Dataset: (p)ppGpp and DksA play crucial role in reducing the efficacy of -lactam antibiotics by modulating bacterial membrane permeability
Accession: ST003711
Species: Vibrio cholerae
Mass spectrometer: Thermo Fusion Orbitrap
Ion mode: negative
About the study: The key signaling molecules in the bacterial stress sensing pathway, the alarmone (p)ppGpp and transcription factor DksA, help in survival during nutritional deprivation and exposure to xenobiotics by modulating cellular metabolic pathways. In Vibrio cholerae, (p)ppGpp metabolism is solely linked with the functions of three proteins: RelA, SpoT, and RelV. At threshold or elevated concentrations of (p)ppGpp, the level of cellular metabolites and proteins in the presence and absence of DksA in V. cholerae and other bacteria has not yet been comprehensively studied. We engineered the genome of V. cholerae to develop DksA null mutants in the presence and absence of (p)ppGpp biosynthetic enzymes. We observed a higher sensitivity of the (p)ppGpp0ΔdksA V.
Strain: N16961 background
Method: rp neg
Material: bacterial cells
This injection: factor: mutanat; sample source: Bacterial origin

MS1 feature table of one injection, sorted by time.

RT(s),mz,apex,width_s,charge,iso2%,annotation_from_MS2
613,714.5082,2.8e6,39,1,8,PE 34:2; C39H74NO8P [M-H]-
613,241.1810,4.3e5,5,-,-,C14H25O3-
613,782.4956,2.4e5,21,1,10,C40H74NNaO10P-
613,813.4903,7.0e4,32,1,-,
613,646.4540,5.1e4,32,1,-,
613,632.4300,4.8e4,16,1,-,
618,265.1481,3.4e7,9,1,4,
618,333.1354,5.4e5,9,1,4,
618,350.1256,1.3e5,9,-,-,
618,401.1229,6.9e4,9,-,-,
620,265.0952,3.9e4,7,-,-,
622,299.2591,4.7e4,9,-,-,
624,424.2471,2.4e5,7,-,-,
624,250.1450,2.1e5,5,-,-,
624,309.1531,1.7e5,20,1,-,
625,297.1532,1.4e7,11,1,4,C16H25O3S-
625,365.1405,3.2e5,11,1,4,C17H26NaO5S-
625,433.1279,5.1e4,12,1,-,
627,276.1607,3.8e5,5,-,-,C16H22NO3-
627,704.4876,1.6e5,16,1,9,
631,483.2730,4.8e4,18,1,-,
631,267.1968,4.6e4,11,-,-,
632,450.2628,1.8e6,7,1,-,
632,745.5027,1.4e6,53,1,8,PG 34:2; C40H75O10P [M-H]-
632,678.4718,8.2e4,14,1,10,C35H69NO9P-
632,297.2436,7.7e4,7,-,-,
632,455.2417,5.9e4,7,-,-,
634,473.2827,1.4e5,14,1,-,
636,309.1745,4.6e6,9,1,-,
636,377.1617,9.7e4,7,-,-,
640,269.2124,1.6e6,5,1,-,
640,337.1999,9.5e4,5,-,-,
640,321.1741,6.7e4,9,-,-,C15H29O5S-
640,279.1637,6.3e4,11,1,-,
641,323.1686,1.7e5,21,1,-,C18H27O3S-
643,481.2571,4.3e5,9,1,4,LPG 16:1; C22H43O9P [M-H]-
643,311.2386,3.8e4,9,1,-,
645,311.1688,2.6e7,12,1,4,C17H27O3S-
645,275.1689,1.7e6,11,1,4,C14H27O3S-
645,379.1561,4.5e5,16,1,5,C18H28NaO5S-
645,447.1436,6.7e4,16,1,-,
645,396.1463,4.0e4,16,1,-,
645,309.7131,3.5e4,11,-,-,
647,353.2004,1.5e6,7,1,4,
647,362.2467,8.6e4,5,-,-,
647,311.0996,4.0e4,9,1,-,
647,312.6349,3.5e4,11,-,-,
652,397.2266,8.0e5,9,1,4,
652,421.2267,1.6e5,9,1,-,
654,688.4924,2.4e6,16,1,8,
654,716.5242,3.4e5,18,1,10,PE 34:1; C39H76NO8P [M-H]-
654,756.4799,1.6e5,14,1,10,
654,747.5171,1.1e5,18,-,-,PG 34:1; C40H77O10P [M-H]-
654,671.4661,6.8e4,41,1,-,PA 34:2; C37H69O8P [M-H]-
654,824.4677,3.5e4,14,1,-,
656,452.2784,1.1e5,7,-,-,LPE 16:0; C21H44NO7P [M-H]-
657,441.2528,3.0e5,7,1,3,
657,742.5397,6.7e4,37,1,-,
657,110.9756,4.7e4,76,-,-,
661,660.4611,1.3e6,16,1,6,
661,485.2791,9.5e4,9,1,-,
661,728.4486,7.2e4,16,1,-,
663,293.1794,7.1e6,9,1,4,C14H29O4S-
663,478.2940,9.6e4,5,-,-,
663,361.1669,7.1e4,9,-,-,C15H30NaO6S-
664,452.2783,1.1e6,7,1,-,LPE 16:0; C21H44NO7P [M-H]-
664,271.2280,1.3e5,7,-,-,
664,337.1842,8.7e4,28,-,-,
668,325.1844,2.5e7,16,1,4,C18H29O3S-
670,393.1718,3.3e5,18,1,5,C19H30NaO5S-
670,325.1142,4.4e4,14,-,-,
671,461.1592,4.2e4,18,1,-,
673,478.2939,5.7e5,7,1,-,LPE 18:1; C23H46NO7P [M-H]-
675,297.2437,1.4e5,7,-,-,
677,693.4713,4.7e5,21,1,9,
677,717.4715,4.3e5,39,1,-,PG 32:2; C38H71O10P [M-H]-
677,690.5086,2.7e5,14,1,10,PE 32:0; C37H74NO8P [M-H]-
677,748.5234,5.8e4,43,1,-,
679,719.4870,2.2e6,25,1,9,PG 32:1; C38H73O10P [M-H]-
679,728.5238,2.0e5,16,1,9,PE 35:2; C40H76NO8P [M-H]-
679,271.2280,9.5e4,7,-,-,C16H31O3-
679,787.4748,6.8e4,18,1,10,
679,773.5342,4.8e4,41,1,-,
680,714.5082,6.2e5,16,1,-,PE 34:2; C39H74NO8P [M-H]-
680,634.4455,4.2e5,12,1,7,PE 28:0; C33H66NO8P [M-H]-
680,658.4454,1.5e5,11,1,-,PE 30:2; C35H66NO8P [M-H]-
680,349.2418,5.2e4,12,1,-,
680,665.4403,5.1e4,37,1,-,
680,782.4959,3.9e4,16,1,-,
686,337.2058,6.1e5,9,1,-,
687,353.2157,4.9e4,43,1,-,
689,483.2729,6.0e5,9,1,4,LPG 16:0; C22H45O9P [M-H]-
689,351.2904,1.3e5,7,1,-,
691,339.2001,1.5e7,19,1,5,
691,407.1875,1.4e5,23,1,4,
698,688.4926,4.8e6,34,1,9,
698,303.2001,6.3e4,14,1,-,
700,381.2317,2.3e5,11,1,5,
702,68.9955,4.9e4,121,-,-,
703,660.4612,7.8e5,21,1,-,
